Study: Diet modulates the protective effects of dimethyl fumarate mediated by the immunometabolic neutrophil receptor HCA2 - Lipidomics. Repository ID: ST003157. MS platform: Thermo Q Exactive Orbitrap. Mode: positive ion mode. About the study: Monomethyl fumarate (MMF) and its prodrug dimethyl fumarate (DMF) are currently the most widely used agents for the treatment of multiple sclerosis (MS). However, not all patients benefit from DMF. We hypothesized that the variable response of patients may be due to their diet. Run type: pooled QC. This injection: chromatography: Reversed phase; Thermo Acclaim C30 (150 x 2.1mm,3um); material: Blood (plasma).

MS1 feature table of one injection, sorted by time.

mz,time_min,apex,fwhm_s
913.840,5.56,4.1e5,49
484.435,5.56,3.5e5,9
1060.357,5.56,2.7e5,31
981.138,5.58,9.0e5,35
1233.730,5.58,3.6e5,7
799.775,5.58,3.3e5,29
963.630,5.58,2.5e5,51
959.125,5.61,9.7e5,41
958.873,5.61,8.6e5,35
936.861,5.61,8.3e5,35
970.382,5.61,6.7e5,35
914.847,5.61,5.5e5,40
816.575,5.61,5.4e5,19
822.042,5.61,5.1e5,54
925.349,5.61,4.6e5,35
1045.676,5.61,3.4e5,32
902.833,5.61,3.3e5,48
892.078,5.61,3.2e5,55
880.820,5.61,2.3e5,50
818.588,5.61,2.3e5,31
1243.470,5.61,2.2e5,37
947.867,5.65,8.4e5,41
937.112,5.65,7.4e5,40
947.615,5.65,7.1e5,57
925.602,5.65,6.7e5,40
914.091,5.65,5.3e5,43
903.085,5.65,4.0e5,38
772.549,5.65,3.7e5,30
1213.785,5.65,3.4e5,33
1030.670,5.65,3.3e5,36
1015.996,5.65,3.2e5,38
1214.120,5.65,2.7e5,45
922.608,5.65,2.6e5,22
1183.090,5.65,2.4e5,45
932.608,5.65,2.4e5,49
893.337,5.65,2.2e5,39
651.384,5.69,1.0e6,9
774.564,5.69,1.0e6,30
624.447,5.69,7.9e5,9
441.297,5.69,6.0e5,38
915.100,5.69,5.6e5,43
853.643,5.69,4.5e5,9
1001.320,5.69,4.1e5,37
1155.753,5.69,2.2e5,35
669.494,5.73,1.0e7,9
903.841,5.73,5.7e5,39
800.028,5.73,5.3e5,60
796.549,5.73,5.3e5,14
780.553,5.73,5.1e5,12
877.576,5.73,4.9e5,53
971.970,5.73,4.7e5,33
737.482,5.73,4.2e5,12
888.332,5.73,4.1e5,51
881.576,5.73,4.1e5,43
921.600,5.73,3.8e5,48
957.295,5.73,3.7e5,34
892.330,5.73,3.2e5,50
1184.098,5.73,3.1e5,45
1168.751,5.73,2.4e5,51
919.605,5.73,2.3e5,17
672.458,5.76,7.1e6,10
755.561,5.76,5.0e6,10
782.497,5.76,4.1e6,13
760.516,5.76,3.6e6,10
480.278,5.76,2.0e6,10
498.288,5.76,1.4e6,10
738.534,5.76,1.3e6,10
850.485,5.76,1.1e6,13
918.473,5.76,8.5e5,13
844.306,5.76,8.4e5,48
750.508,5.76,5.3e5,10
881.829,5.76,4.9e5,27
910.596,5.76,4.5e5,48
900.092,5.76,3.7e5,23
838.559,5.76,3.1e5,26
908.571,5.76,2.7e5,20
821.541,5.76,2.5e5,40
776.580,5.80,1.2e6,13
855.312,5.80,9.3e5,45
844.055,5.80,6.7e5,51
937.363,5.80,5.6e5,43
986.646,5.80,5.5e5,34
927.943,5.80,4.7e5,29
740.445,5.80,4.4e5,13
1228.460,5.80,4.1e5,26
1090.045,5.80,3.9e5,25
756.003,5.80,3.2e5,46
870.317,5.80,3.2e5,33
1080.700,5.80,2.9e5,71
1075.369,5.80,2.9e5,57
1199.779,5.80,2.8e5,28
910.848,5.80,2.6e5,43
1052.356,5.80,2.6e5,37
1096.717,5.80,2.4e5,37
1105.053,5.80,2.4e5,18
1229.129,5.80,2.4e5,19
1214.455,5.80,2.4e5,33
1183.426,5.80,2.3e5,49
943.363,5.80,2.3e5,40
1153.739,5.80,2.2e5,54
